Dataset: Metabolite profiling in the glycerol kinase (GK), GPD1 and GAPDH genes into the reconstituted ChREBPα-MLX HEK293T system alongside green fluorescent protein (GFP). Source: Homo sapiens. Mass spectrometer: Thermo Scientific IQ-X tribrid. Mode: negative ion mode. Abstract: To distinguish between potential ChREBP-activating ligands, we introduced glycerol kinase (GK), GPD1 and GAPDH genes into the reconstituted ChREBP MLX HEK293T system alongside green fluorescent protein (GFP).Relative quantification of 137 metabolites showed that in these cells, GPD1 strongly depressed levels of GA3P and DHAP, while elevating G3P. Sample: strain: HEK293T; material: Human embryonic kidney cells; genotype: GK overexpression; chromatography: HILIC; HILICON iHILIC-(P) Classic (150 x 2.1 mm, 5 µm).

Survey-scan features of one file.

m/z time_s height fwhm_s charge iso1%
535.084 606 1.4e5 8 2 41
372.971 606 3.0e4 14 - -
96.977 606 1.4e4 6 - -
290.968 608 4.9e4 8 - -
274.464 609 1.6e4 9 - -
402.995 611 1.7e5 9 1 11
493.946 611 1.4e5 8 2 42
111.020 611 1.2e5 11 1 5
273.465 611 1.1e5 8 2 21
252.961 611 9.2e4 8 - -
301.531 611 5.2e4 6 2 19
392.903 611 4.3e4 8 1 19
520.916 611 4.2e4 11 1 14
564.951 611 4.2e4 9 1 27
547.936 611 3.5e4 9 1 24
90.971 611 2.9e4 16 - -
505.432 611 2.6e4 8 1 24
554.500 611 2.4e4 6 2 46
542.887 611 2.2e4 11 1 24
269.950 611 2.0e4 6 - -
473.474 611 1.9e4 6 2 41
512.923 611 1.9e4 9 2 32
240.977 611 1.9e4 8 - -
602.907 611 1.5e4 13 1 31
281.972 611 1.5e4 8 - -
735.930 611 1.3e4 6 - -
175.025 614 4.5e4 9 - -
205.035 615 7.5e4 8 - -
423.125 617 2.6e4 8 - -
96.977 617 2.2e4 17 - -
773.197 617 1.6e4 8 - -
172.958 619 2.3e4 13 - -
101.024 620 1.2e5 14 - -
134.895 620 3.4e4 14 - -
409.110 620 2.6e4 6 - -
303.458 620 1.8e4 8 - -
194.906 620 1.6e4 13 - -
124.007 622 1.6e4 8 - -
73.029 623 3.8e4 9 - -
131.035 623 2.8e4 239 - -
99.009 623 2.1e4 14 - -
338.005 623 1.5e4 14 - -
161.009 625 8.3e4 8 1 6
376.944 626 6.1e4 17 1 8
304.078 626 5.5e4 8 1 11
191.010 626 4.5e4 24 - -
716.940 626 3.4e4 11 1 18
700.963 626 1.9e4 11 - -
286.068 626 1.9e4 8 - -
678.984 628 1.5e5 6 1 14
154.998 628 5.5e4 9 - -
169.492 628 3.8e4 8 - -
259.022 628 3.6e4 11 - -
84.747 628 1.6e4 11 - -
84.748 628 1.4e4 9 - -
272.973 630 6.5e4 8 2 30
402.011 630 4.7e4 9 1 10
252.469 630 4.0e4 8 - -
191.011 630 3.3e4 9 - -
421.467 630 3.2e4 8 2 26
821.972 630 2.5e4 8 - -
281.480 630 2.4e4 8 - -
546.952 630 1.6e4 8 - -
264.975 630 1.6e4 8 - -
843.944 630 1.5e4 8 1 31
503.946 631 1.1e5 8 1 23
360.971 631 4.4e4 14 - -
519.932 631 1.7e4 9 - -
398.955 631 1.7e4 14 - -
521.957 631 1.6e4 8 - -
126.056 634 1.9e5 11 1 6
82.066 634 6.9e4 9 - -
170.046 634 5.0e4 11 - -
230.013 634 4.4e4 9 1 9
160.044 634 3.9e4 9 - -
96.977 634 1.6e4 8 - -
100.040 636 5.2e4 272 - -
422.087 638 2.2e5 8 1 16
126.031 638 4.4e4 11 - -
210.540 638 2.9e4 10 - -
368.999 639 2.0e5 8 1 9
129.019 639 1.0e5 25 - -
101.024 641 1.4e5 14 - -
147.030 641 1.0e5 10 1 6
183.996 641 4.6e4 10 - -
143.035 641 4.0e4 124 1 8
294.993 642 4.3e4 27 1 9
103.999 642 1.4e4 68 - -
113.024 645 4.5e4 60 - -
616.982 645 3.1e4 8 1 25
402.995 645 2.8e4 11 - -
96.977 645 2.3e4 16 - -
237.007 647 1.5e5 8 1 7
133.014 647 1.2e5 13 1 5
115.004 647 4.6e4 21 - -
289.010 647 2.2e4 8 - -
601.008 647 2.1e4 8 - -
176.843 647 1.6e4 22 - -
102.020 649 8.5e4 27 - -
120.996 649 1.6e4 8 - -
99.009 649 1.3e4 19 - -
87.045 650 2.4e4 254 - -
131.994 650 2.3e4 8 - -
116.900 650 1.7e4 60 - -
208.934 650 1.5e4 6 - -
101.024 652 1.5e5 49 - -
233.030 652 2.4e4 10 - -
404.131 652 2.1e4 8 - -
145.014 653 2.3e4 10 - -
272.992 653 2.2e4 11 - -
390.115 653 1.6e4 10 - -
191.024 655 1.9e4 13 - -
132.030 655 1.7e4 16 - -
388.944 657 5.4e4 10 - -
126.031 657 4.8e4 11 - -
272.472 657 3.3e4 8 - -
74.994 657 2.3e4 14 - -
551.945 657 2.0e4 8 1 29
603.973 657 1.9e4 8 1 26
544.454 657 1.5e4 8 - -
112.986 658 1.3e5 29 - -
442.017 658 9.7e4 10 1 9
532.967 658 5.5e4 8 2 38
559.937 658 4.8e4 11 1 13
90.971 658 3.0e4 21 - -
96.960 658 2.9e4 14 - -
581.909 658 2.5e4 10 1 28
96.977 658 2.3e4 11 - -
565.934 658 1.6e4 10 1 30
463.986 658 1.6e4 10 - -
641.929 658 1.3e4 11 - -
89.022 661 2.4e4 37 - -
201.135 663 3.1e4 13 - -
210.992 663 1.5e4 8 - -
362.084 663 1.5e4 6 - -
134.894 665 6.1e4 35 - -
125.024 665 4.0e4 127 - -
136.892 665 1.8e4 18 - -
116.928 666 9.3e4 37 - -
195.906 666 3.8e4 22 1 8
272.883 666 3.7e4 21 - -
97.029 666 2.7e4 182 - -
165.019 668 6.4e4 38 - -
74.025 669 2.2e5 253 - -
102.020 669 8.9e4 22 - -
208.934 669 6.2e4 26 - -
176.843 669 2.2e4 18 - -
178.843 669 1.5e4 18 - -
286.912 669 1.5e4 24 - -
99.009 669 1.4e4 11 - -
210.931 671 2.3e4 30 - -
232.924 671 1.7e4 30 - -
126.031 676 5.5e4 18 - -
172.958 677 9.2e4 30 - -
96.977 677 2.7e4 40 - -
209.009 677 1.4e4 8 - -
154.947 681 2.4e4 30 - -
145.062 682 1.2e5 32 1 6
100.985 682 1.2e5 19 - -
112.937 682 9.5e4 10 - -
174.041 682 4.9e4 6 - -
171.006 682 4.0e4 6 - -
215.033 682 3.6e4 6 - -
122.967 682 3.2e4 6 - -
138.941 682 3.1e4 21 - -
118.951 682 2.5e4 6 - -
154.062 682 2.4e4 25 - -
606.073 682 2.3e4 11 - -
204.913 682 2.3e4 8 - -
129.019 682 2.2e4 17 - -
220.887 682 2.1e4 32 - -
221.060 682 1.8e4 6 - -
182.931 682 1.8e4 27 - -
144.975 682 1.7e4 13 - -
134.925 682 1.6e4 33 - -
611.144 682 1.6e4 18 - -
130.062 682 1.5e4 13 - -
195.051 682 1.3e4 29 - -
79.957 682 1.3e4 6 - -
132.868 684 2.7e4 14 - -
134.865 684 2.1e4 13 - -
112.055 685 1.8e4 43 - -
96.971 685 1.4e4 48 - -
99.009 687 1.5e4 27 - -
126.031 688 5.3e4 11 - -
102.019 690 9.2e4 19 - -
131.082 692 1.9e5 8 1 5
473.038 692 3.1e4 8 - -
170.997 692 2.1e4 35 - -
236.015 692 1.9e4 9 - -
204.034 692 1.8e4 9 - -
342.044 696 8.0e4 11 1 15
216.051 698 1.4e5 9 1 9
146.046 698 1.2e5 14 1 5
128.527 698 1.2e5 8 - -
679.087 698 1.0e5 8 1 24
110.025 698 1.0e5 11 1 5
358.018 698 9.0e4 11 1 13
641.131 698 7.7e4 6 1 26
663.113 698 6.9e4 8 1 20
